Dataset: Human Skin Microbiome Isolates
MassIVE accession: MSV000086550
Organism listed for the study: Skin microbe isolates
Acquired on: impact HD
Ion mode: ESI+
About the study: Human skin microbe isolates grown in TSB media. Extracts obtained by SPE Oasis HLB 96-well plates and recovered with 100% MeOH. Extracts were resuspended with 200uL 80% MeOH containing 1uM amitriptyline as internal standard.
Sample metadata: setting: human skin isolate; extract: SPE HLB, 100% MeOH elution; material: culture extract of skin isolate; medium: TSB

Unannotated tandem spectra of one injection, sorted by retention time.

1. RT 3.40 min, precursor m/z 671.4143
**dominant (above 60% of base peak)** 473.2715
**major (25-60%)** 474.2748
**minor (5-25%)** 120.0507 217.1145 245.1118 279.1564 360.1828 376.2149 377.2186
**trace (below 5%)** 70.0266 126.0257 167.0935 171.1258 195.0917 199.1234 218.1180 246.1148 263.1236 280.1595 342.1713 361.1858 475.2775

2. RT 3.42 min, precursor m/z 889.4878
**dominant (above 60% of base peak)** 383.2210
**major (25-60%)** 229.1367 627.3502
**minor (5-25%)** 217.1147 245.1119 263.1238 286.1627 360.1829 384.2238 399.1960 530.2954 628.3533 889.4865
**trace (below 5%)** 155.0560 230.1398 235.1269 337.2132 385.2267 507.2574 629.3560 661.3355 790.4168

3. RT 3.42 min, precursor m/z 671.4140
**dominant (above 60% of base peak)** 473.2717
**major (25-60%)** 474.2746
**minor (5-25%)** 120.0506 217.1145 245.1118 279.1562 342.1711 360.1825 376.2151
**trace (below 5%)** 70.0263 126.0256 167.0937 171.1257 195.0916 199.1234 229.1362 246.1151 263.1235 280.1595 361.1861 377.2178 475.2775

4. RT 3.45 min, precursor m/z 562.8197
**dominant (above 60% of base peak)** 171.1254 227.0845 344.1714 455.2606
**major (25-60%)** 70.0264 120.0505 199.0876 199.1234 217.1143 229.1001 229.1366 244.1118 245.1089 342.1713 472.2875
**minor (5-25%)** 118.0557 183.1271 211.1242 326.1599 427.2646 456.2634 555.3265

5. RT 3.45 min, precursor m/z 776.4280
**dominant (above 60% of base peak)** 245.0966
**major (25-60%)** 229.1368 244.1128 583.3233
**minor (5-25%)** 116.0398 183.1261 211.1247 215.1198 230.0948 246.1010 296.1841 326.1963 331.1516 360.1819 472.2808 473.2725 530.2950 584.3245 707.4106 725.4210 773.4293 774.4302

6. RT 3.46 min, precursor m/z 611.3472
**dominant (above 60% of base peak)** 245.0966
**minor (5-25%)** 70.0266 86.0609 116.0396 169.1098 197.1074 201.1027 229.1369 246.1002 296.1840 342.1717 355.1526 395.2575 427.2645 455.2607 492.3138 583.3228 584.3255
**trace (below 5%)** 120.0505 212.0838 295.1762 472.2885

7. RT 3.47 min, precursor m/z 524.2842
**dominant (above 60% of base peak)** 169.0521 215.1196 282.1460 310.1430
**major (25-60%)** 155.0352 181.0745 225.1202 266.1135 395.2213 411.1959
**minor (5-25%)** 70.0266 130.0360 170.0561 197.0500 216.1231 226.1263 250.1378 283.1490 311.1460 396.2247 412.1993 524.2832

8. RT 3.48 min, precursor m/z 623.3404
**dominant (above 60% of base peak)** 229.1367
**major (25-60%)** 212.0833 540.0051
**minor (5-25%)** 70.0267 167.0577 169.1093 183.1269 197.1069 211.1235 230.1396 281.1360 309.1328 331.9430 393.9632 395.1850 413.9695 415.9664 455.9836 475.9897 477.9856 558.0157 606.3120

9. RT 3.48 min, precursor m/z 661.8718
**dominant (above 60% of base peak)** 229.1369 245.0970
**major (25-60%)** 244.1122
**minor (5-25%)** 70.0263 86.0608 116.0394 183.1268 211.1248 215.1192 227.0848 230.0956 230.1396 246.1003 326.1969 342.1716 344.1726 383.2202 397.2365 455.2604 496.3083 583.3238 584.3221

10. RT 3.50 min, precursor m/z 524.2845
**dominant (above 60% of base peak)** 169.0522 215.1196 282.1466 310.1433
**major (25-60%)** 155.0352 181.0747 225.1199 266.1132 395.2213 411.1952
**minor (5-25%)** 70.0265 116.0397 130.0362 170.0552 216.1219 226.1252 229.1373 283.1488 311.1451 396.2251 412.2004 524.2834

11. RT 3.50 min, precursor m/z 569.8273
**dominant (above 60% of base peak)** 229.1372 245.0976
**major (25-60%)** 70.0267 171.1253 183.1268 185.1423 213.1407 227.0851 255.0978 342.1713 358.1899 360.1824 455.2612
**minor (5-25%)** 86.0606 120.0510 199.0873 211.1250 215.1194 217.1140 244.1130 283.0959 472.2896

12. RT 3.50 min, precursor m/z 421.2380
**dominant (above 60% of base peak)** 151.0971 207.0928
**major (25-60%)** 179.0953 215.1198
**minor (5-25%)** 70.0269 152.1005 208.0957 216.1227
**trace (below 5%)** 95.0271 110.0388 116.0397 120.0500 124.0824 130.0359 169.1100 173.0359 180.0975 205.0655 217.0679 217.1157 229.1362 371.1702

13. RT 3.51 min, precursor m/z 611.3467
**dominant (above 60% of base peak)** 171.1257 199.1234 344.1718 583.3231
**major (25-60%)** 199.0870 227.0844 245.0979 342.1717 455.2602 584.3263
**minor (5-25%)** 70.0265 120.0508 197.1075 200.1261 229.1001 296.1839 298.1996 345.1749 427.2646 472.2874 486.2674 555.3298

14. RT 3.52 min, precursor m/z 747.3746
**dominant (above 60% of base peak)** 233.1109
**major (25-60%)** 261.1080 376.1783
**minor (5-25%)** 70.0265 86.0608 116.0399 211.1246 234.1140 262.1110 279.1211 372.1834 377.1815 469.2404
**trace (below 5%)** 136.0476 183.1267 229.1369 392.2214 420.2177 441.2435 470.2432 604.3122 632.3083

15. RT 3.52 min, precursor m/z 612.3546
**dominant (above 60% of base peak)** 171.1256 199.1232 344.1718 583.3231
**major (25-60%)** 199.0870 227.0844 245.0984 342.1718 455.2609 584.3264
**minor (5-25%)** 70.0266 120.0503 197.1076 229.0998 229.1371 296.1834 298.1994 345.1743 427.2656 472.2884 486.2670 555.3302

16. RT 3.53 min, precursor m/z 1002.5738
**dominant (above 60% of base peak)** 383.2211
**major (25-60%)** 229.1369 627.3506 1002.5726
**minor (5-25%)** 213.1404 217.1144 245.1112 286.1628 376.2150 384.2240 399.1959 408.1858 473.2727 530.2950 620.3453 628.3536 790.4170 791.4203
**trace (below 5%)** 261.1083 388.1786 592.3492 629.3563

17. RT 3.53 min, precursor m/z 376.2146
**dominant (above 60% of base peak)** 174.1044
**major (25-60%)** 106.0329 217.1142 263.1234
**minor (5-25%)** 91.0195 118.0346 175.1078 231.1310 259.1288 264.1266
**trace (below 5%)** 70.0272 86.0605 116.0404 120.0500 132.0523 136.0480 145.0743 146.0333 180.0905 218.1175 232.1344 376.2124

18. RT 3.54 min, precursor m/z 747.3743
**dominant (above 60% of base peak)** 233.1107
**major (25-60%)** 169.1093 229.1362 261.1078
**minor (5-25%)** 70.0265 86.0607 116.0400 183.1268 197.1073 211.1247 234.1138 262.1107 279.1231 326.1966 338.1246 372.1830 376.1783 377.1807 409.2016 420.2164 437.1977 469.2401

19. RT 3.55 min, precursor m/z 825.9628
**dominant (above 60% of base peak)** 344.1710
**major (25-60%)** 227.0843 244.1124 583.3228 725.4208
**minor (5-25%)** 197.1070 199.0871 229.1003 229.1364 230.0955 296.1837 326.1961 331.1501 345.1746 395.2574 455.2598 584.3246 608.3383 626.3518 707.4093 708.4089 726.4243

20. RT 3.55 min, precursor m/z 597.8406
**dominant (above 60% of base peak)** 227.0852 342.1709 344.1713 583.3229
**major (25-60%)** 116.0398 142.0958 183.1268 199.0871 211.1240 229.1007 229.1360 244.1120 245.1105 247.1037 255.0970 275.0994 283.0934 326.1954 360.1824 380.1525 455.2600 584.3256

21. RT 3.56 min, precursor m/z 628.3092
**dominant (above 60% of base peak)** 183.1268 275.0992
**major (25-60%)** 211.1245 229.1365 303.0959
**minor (5-25%)** 70.0264 116.0398 184.1299 187.0861 208.0147 212.1278 231.1055 244.1118 276.1028 304.0989 326.1958 374.1781 400.1533 401.1572
**trace (below 5%)** 110.0393 230.1405 245.1037

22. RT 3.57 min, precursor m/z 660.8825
**dominant (above 60% of base peak)** 344.1717
**major (25-60%)** 197.1076 199.0872 227.0847 296.1840 583.3238
**minor (5-25%)** 70.0266 169.1096 228.0877 229.1004 245.0993 247.1125 297.1874 326.1606 342.1714 345.1747 367.2622 395.2584 427.2649 455.2606 492.3156 584.3267

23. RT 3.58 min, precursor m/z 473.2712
**dominant (above 60% of base peak)** 174.1045 231.1314
**major (25-60%)** 118.0350 215.0998 215.1175 259.1285 360.1827
**minor (5-25%)** 70.0267 91.0197 145.0746 175.1077 216.1032 216.1208 232.1343 243.0960 260.1316 361.1850
**trace (below 5%)** 119.0383 175.0636 261.1080 296.0900 473.2716

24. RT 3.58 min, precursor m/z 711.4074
**dominant (above 60% of base peak)** 344.1717
**major (25-60%)** 227.0844 229.1366 583.3225
**minor (5-25%)** 70.0267 86.0608 183.1269 199.0872 211.1250 229.1003 230.0969 244.1118 245.1010 298.1635 326.1967 342.1715 345.1743 383.2214 397.2373 455.2586 496.3098 584.3245

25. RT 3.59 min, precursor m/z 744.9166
**dominant (above 60% of base peak)** 473.2719
**major (25-60%)** 229.1367 474.2744
**minor (5-25%)** 142.0957 169.1105 183.1277 211.1245 215.1194 217.1145 227.0845 230.0953 244.1120 245.0996 326.1959 338.1252 342.1706 344.1720 360.1830 376.2136 409.2012 437.1970 475.2752

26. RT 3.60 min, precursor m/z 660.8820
**dominant (above 60% of base peak)** 344.1716
**major (25-60%)** 197.1074 199.0869 227.0844 245.0981 296.1836 583.3239
**minor (5-25%)** 70.0264 169.1095 229.1003 229.1364 230.0962 247.1126 342.1718 345.1748 367.2621 395.2579 427.2652 455.2603 472.2869 492.3141 584.3253

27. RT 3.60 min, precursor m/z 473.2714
**dominant (above 60% of base peak)** 174.1044 231.1314
**major (25-60%)** 118.0347 215.0997 215.1179 259.1283 360.1825
**minor (5-25%)** 70.0267 91.0193 116.0397 145.0752 175.1077 216.1029 216.1200 229.1373 232.1339 243.0957 260.1313 361.1856 473.2717
**trace (below 5%)** 146.0334 170.1289

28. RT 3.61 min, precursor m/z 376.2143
**dominant (above 60% of base peak)** 174.1043
**major (25-60%)** 106.0329 217.1142 231.1314 263.1237
**minor (5-25%)** 91.0195 118.0348 175.1079 218.1176 232.1343 259.1289 264.1271
**trace (below 5%)** 86.0616 107.0364 119.0384 129.0411 132.0524 145.0733 146.0331 160.0877 203.1356 376.2148

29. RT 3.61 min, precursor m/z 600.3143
**dominant (above 60% of base peak)** 247.1025
**major (25-60%)** 183.1269 211.1248 229.1363 245.1212 275.0989
**minor (5-25%)** 70.0266 116.0402 120.0508 180.0178 212.1270 227.0837 230.0955 244.1128 248.1055 263.1230 273.1187 276.1024 326.1949 360.1813 372.1579 583.3246

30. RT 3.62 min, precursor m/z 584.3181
**dominant (above 60% of base peak)** 231.1062
**major (25-60%)** 183.1269 211.1244 259.1035
**minor (5-25%)** 70.0261 116.0402 164.0212 184.1304 212.1283 229.1364 232.1086 260.1058 326.1963 356.1619
**trace (below 5%)** 86.0610 146.0075 215.1181 230.1399 244.1117 325.1292 327.2000 360.1807

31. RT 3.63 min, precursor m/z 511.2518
**dominant (above 60% of base peak)** 227.0997 255.0967
**minor (5-25%)** 130.0364 228.1030 229.1364 256.1003 283.0935
**trace (below 5%)** 70.0265 131.0403 158.0349 229.1066 230.1399 257.1028 284.0967

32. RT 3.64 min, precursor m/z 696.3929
**dominant (above 60% of base peak)** 245.0966
**major (25-60%)** 200.1190 583.3233
**minor (5-25%)** 70.0266 120.0507 183.1266 211.1252 217.1138 228.1160 229.1366 244.1131 246.0997 255.0966 308.1861 326.1960 342.1713 427.2653 455.2596 456.2630 472.2863 584.3260 638.3521

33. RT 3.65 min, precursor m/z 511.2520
**dominant (above 60% of base peak)** 227.0999 255.0970
**minor (5-25%)** 130.0364 228.1031 229.1365 256.1006 283.0938
**trace (below 5%)** 70.0267 131.0404 158.0348 229.1075 230.1400 252.0604 257.1031 268.0576 268.0931 284.0968 335.1396

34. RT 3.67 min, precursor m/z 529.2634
**dominant (above 60% of base peak)** 227.0997 255.0967
**minor (5-25%)** 70.0265 130.0365 228.1032 229.1364 256.0997 283.0938 284.0965
**trace (below 5%)** 116.0398 120.0513 155.0564 158.0349 183.1268 211.1249 217.1151 229.1103 230.1411 245.1040 257.1033 380.1520

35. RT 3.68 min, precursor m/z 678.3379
**dominant (above 60% of base peak)** 325.1298
**major (25-60%)** 183.1269 211.1243 353.1258
**minor (5-25%)** 116.0399 184.1300 212.1277 229.1369 240.0344 258.0464 326.1325 326.1963 354.1286 450.1834
**trace (below 5%)** 70.0266 230.1406 244.1120 259.0497 327.1353 327.1996 451.1857 563.2720

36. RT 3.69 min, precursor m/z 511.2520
**dominant (above 60% of base peak)** 227.0995 255.0968 268.0570
**major (25-60%)** 252.1337 335.1405
**minor (5-25%)** 70.0268 116.0395 130.0349 183.1274 228.1033 229.1362 245.1001 250.0445 253.1361 256.1001 267.0733 268.0916 269.0614 283.0919 336.1430 365.2264 508.2894

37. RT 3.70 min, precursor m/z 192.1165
**dominant (above 60% of base peak)** 105.0378
**minor (5-25%)** 79.0175 103.0214
**trace (below 5%)** 77.0013 95.0145 105.0128 135.0903

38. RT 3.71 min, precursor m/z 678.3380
**dominant (above 60% of base peak)** 325.1297
**major (25-60%)** 183.1269 211.1245 353.1261
**minor (5-25%)** 116.0399 184.1304 212.1277 229.1369 258.0466 326.1328 326.1961 354.1292 450.1834
**trace (below 5%)** 70.0265 240.0347 259.0493 273.1452 301.1421 327.1355 327.1996 451.1870 563.2703

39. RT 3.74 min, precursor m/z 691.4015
**dominant (above 60% of base peak)** 344.1715 583.3224
**major (25-60%)** 183.1269 199.0870 211.1246 227.0844 229.1366 326.1961 342.1718 455.2599 584.3248
**minor (5-25%)** 70.0266 229.1003 245.1085 250.1035 345.1752 363.1932 427.2643 472.2872 573.3429 638.3531 688.4043

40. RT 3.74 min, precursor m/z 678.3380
**dominant (above 60% of base peak)** 325.1297
**major (25-60%)** 183.1266 211.1245 229.1365 353.1262
**minor (5-25%)** 70.0268 116.0395 184.1299 212.1274 244.1126 258.0468 273.1457 301.1421 326.1328 326.1961 327.1992 354.1298 450.1827
**trace (below 5%)** 120.0509 240.0345 245.1045 448.2184

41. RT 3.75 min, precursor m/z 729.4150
**dominant (above 60% of base peak)** 344.1718 583.3228
**major (25-60%)** 200.1185 227.0842 229.1362 342.1708 455.2596 584.3256
**minor (5-25%)** 70.0266 183.1267 199.0868 201.1036 211.1247 228.1152 229.1006 244.1132 245.1016 326.1602 326.1952 345.1752 472.2885 638.3510

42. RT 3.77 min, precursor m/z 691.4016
**dominant (above 60% of base peak)** 211.1243 250.1024 326.1961 363.1934 688.4044
**major (25-60%)** 183.1268 222.1051 227.0844 229.1366 344.1715 460.2512 573.3389 574.3421 583.3232 689.4064
**minor (5-25%)** 116.0398 199.0864 327.1990 335.1985 364.1978 455.2606 584.3252

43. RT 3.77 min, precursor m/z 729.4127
**dominant (above 60% of base peak)** 211.1244 229.1368 344.1714 583.3228
**major (25-60%)** 183.1265 200.1186 227.0842 244.1116 245.0990 326.1953 342.1703 402.1561 455.2595
**minor (5-25%)** 70.0263 199.0862 215.1183 229.1006 230.0954 345.1730 374.1585 584.3233 638.3508

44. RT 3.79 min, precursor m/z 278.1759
**dominant (above 60% of base peak)** 117.0393 191.0637 218.0898 233.1146
**major (25-60%)** 91.0195 105.0373 155.0600 178.0550 179.0622 192.0696 203.0650 204.0726 205.0806 278.1758
**minor (5-25%)** 115.0233 129.0407 141.0429 193.0790 206.0840 217.0824 219.0938 234.1175

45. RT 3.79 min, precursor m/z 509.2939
**dominant (above 60% of base peak)** 281.1351
**major (25-60%)** 70.0266 116.0398
**minor (5-25%)** 120.0502 156.0763 183.1259 211.1253 229.1361 245.0971 253.1387 273.1199 282.1387 342.1702
**trace (below 5%)** 86.0606 105.0012 184.0737 231.1053 239.1220 257.1136 267.0744 326.1945 335.1404

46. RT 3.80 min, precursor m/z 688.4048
**dominant (above 60% of base peak)** 183.1270 211.1247 250.1024 363.1934
**major (25-60%)** 222.1052 229.1367 326.1962 573.3378
**minor (5-25%)** 70.0264 110.0399 116.0400 212.1270 227.0847 251.1049 327.1989 335.1975 344.1707 364.1976 460.2509 574.3422 583.3219 688.4048

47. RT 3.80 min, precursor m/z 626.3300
**dominant (above 60% of base peak)** 273.1201
**major (25-60%)** 183.1268 211.1243 301.1168
**minor (5-25%)** 116.0398 184.1299 206.0359 212.1275 229.1366 274.1230 302.1198 326.1958 398.1744 623.0319
**trace (below 5%)** 70.0266 178.0382 188.0239 207.0385 275.1276 327.1987 399.1780 624.0330

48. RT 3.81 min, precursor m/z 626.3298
**dominant (above 60% of base peak)** 273.1201
**major (25-60%)** 183.1268 211.1243 301.1168
**minor (5-25%)** 116.0399 184.1299 188.0235 206.0363 212.1276 229.1366 274.1231 302.1197 326.1960 398.1748 623.0319
**trace (below 5%)** 70.0264 178.0382 217.0535 275.1264 327.1987 399.1774 624.0338

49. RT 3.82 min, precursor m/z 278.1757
**dominant (above 60% of base peak)** 117.0392 191.0636 218.0898 233.1145
**major (25-60%)** 91.0195 105.0375 155.0599 178.0546 179.0623 192.0693 203.0648 204.0725 205.0806 278.1753
**minor (5-25%)** 115.0234 129.0409 141.0426 193.0789 206.0845 217.0814 219.0932 234.1192

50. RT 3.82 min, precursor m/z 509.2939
**dominant (above 60% of base peak)** 273.1202 281.1353
**major (25-60%)** 70.0266 116.0396
**minor (5-25%)** 86.0611 110.0396 120.0502 156.0776 183.1255 206.0354 211.1255 217.1162 227.0997 229.1364 245.0986 253.1389 274.1230 282.1383 301.1177 326.1951 331.1170 507.3116

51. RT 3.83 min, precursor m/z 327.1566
**dominant (above 60% of base peak)** 154.1331
**major (25-60%)** 110.0394 116.0392 146.0331 192.0436 234.1069 301.1162
**minor (5-25%)** 70.0267 86.0608 120.0145 130.0361 148.0500 150.0288 155.1365 174.0316 178.1099 181.0557 199.0659 273.1182 291.2036 302.1200 319.2011

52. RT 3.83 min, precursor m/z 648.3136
**dominant (above 60% of base peak)** 648.3118
**minor (5-25%)** 183.1266 229.1363 244.1124 295.1039 348.1787 438.1706 505.2510 551.2568 552.2604 645.3577
**trace (below 5%)** 70.0271 116.0396 211.1237 215.1198 217.1135 245.0988 282.1342 326.1950 461.2676 532.2719 646.3605

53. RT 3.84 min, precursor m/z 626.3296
**dominant (above 60% of base peak)** 273.1198
**major (25-60%)** 183.1266 211.1242 301.1164
**minor (5-25%)** 70.0264 116.0397 184.1299 188.0234 206.0358 212.1275 229.1366 274.1231 302.1195 326.1959 398.1741 623.0319
**trace (below 5%)** 178.0380 230.1392 282.1301 327.1989 399.1775 624.0317

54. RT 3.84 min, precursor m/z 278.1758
**dominant (above 60% of base peak)** 117.0393 191.0638 218.0901 233.1142
**major (25-60%)** 91.0194 105.0377 155.0598 178.0547 179.0620 192.0698 203.0651 204.0720 205.0800 278.1758
**minor (5-25%)** 115.0234 129.0409 141.0428 193.0779 206.0843 217.0816 219.0929 234.1182

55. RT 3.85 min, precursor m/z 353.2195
**dominant (above 60% of base peak)** 353.2189
**major (25-60%)** 229.0418 351.2027
**minor (5-25%)** 70.0263 110.0397 116.0410 183.0310 185.0483 186.0417 211.0307 213.0469 228.0619 247.1023 257.0411 351.1710
**trace (below 5%)** 95.0259 120.0497 167.0354 235.0926 238.0410 306.1332 310.1106

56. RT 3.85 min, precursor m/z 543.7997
**dominant (above 60% of base peak)** 116.0399 229.1368
**major (25-60%)** 233.1221
**minor (5-25%)** 70.0268 183.1266 211.1248 221.1079 230.1389 245.1082 252.0600 255.0956 261.1181 268.0922 278.0796 280.1306 296.0885 326.1938 358.1773 386.1749 473.2717 505.2486 533.2484

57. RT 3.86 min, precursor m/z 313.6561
**dominant (above 60% of base peak)** 273.1201
**major (25-60%)** 206.0358
**minor (5-25%)** 70.0268 116.0400 167.0407 178.0384 188.0238 274.1237 301.1161
**trace (below 5%)** 86.0611 109.0695 133.0720 160.0262 185.0486 189.0262 205.0510 213.0473 217.0515 231.0701 277.2000 295.1210 312.1003

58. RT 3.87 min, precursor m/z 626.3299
**dominant (above 60% of base peak)** 273.1197 623.0318
**major (25-60%)** 183.1266 211.1245 229.1367 301.1170
**minor (5-25%)** 70.0266 116.0397 184.1309 206.0363 230.0949 230.1393 274.1230 282.1305 285.0736 302.1209 326.1964 398.1744 541.0059 622.0270 624.0320
**trace (below 5%)** 215.1205

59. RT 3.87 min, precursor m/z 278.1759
**dominant (above 60% of base peak)** 191.0635 218.0892
**major (25-60%)** 91.0196 105.0377 117.0389 155.0591 167.0360 179.0619 192.0701 203.0647 204.0727 205.0789 233.1143 278.1756
**minor (5-25%)** 110.0392 115.0220 129.0414 153.0422 178.0547 185.0486 219.0921 234.1168

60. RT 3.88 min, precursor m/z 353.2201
**dominant (above 60% of base peak)** 179.0947
**major (25-60%)** 235.0897
**minor (5-25%)** 123.0242 180.0985 207.0928 236.0920 247.1027 351.2035 353.2186
**trace (below 5%)** 70.0254 86.0602 96.0468 105.0367 116.0404 131.0590 137.0797 143.0517 167.0936 185.0484 211.1260 228.0602 351.1331

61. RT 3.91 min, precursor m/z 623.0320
**dominant (above 60% of base peak)** 540.0042 623.0322
**major (25-60%)** 477.9846 558.0154
**minor (5-25%)** 229.1372 289.9295 326.1953 331.9432 351.9502 393.9632 413.9701 415.9649 455.9822 457.9767 475.9894 541.0064
**trace (below 5%)** 183.1269 244.1122 269.9227 273.1201 291.9258 395.9585

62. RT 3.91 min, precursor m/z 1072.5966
**dominant (above 60% of base peak)** 344.1717
**major (25-60%)** 583.3221 926.5026 1069.5575 1070.5616
**minor (5-25%)** 211.1240 227.0844 229.1366 230.0955 244.1117 245.0960 326.1958 345.1740 380.1738 383.2223 576.2994 584.3244 594.3152 638.3511 823.4224 824.4212 927.5070

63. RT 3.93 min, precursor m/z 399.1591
**dominant (above 60% of base peak)** 266.1135
**major (25-60%)** 185.0488
**minor (5-25%)** 167.0361 195.0338 213.0465 248.1014 267.1167
**trace (below 5%)** 168.0390 181.0534 186.0522 214.0496 249.1049 268.1192 294.1099
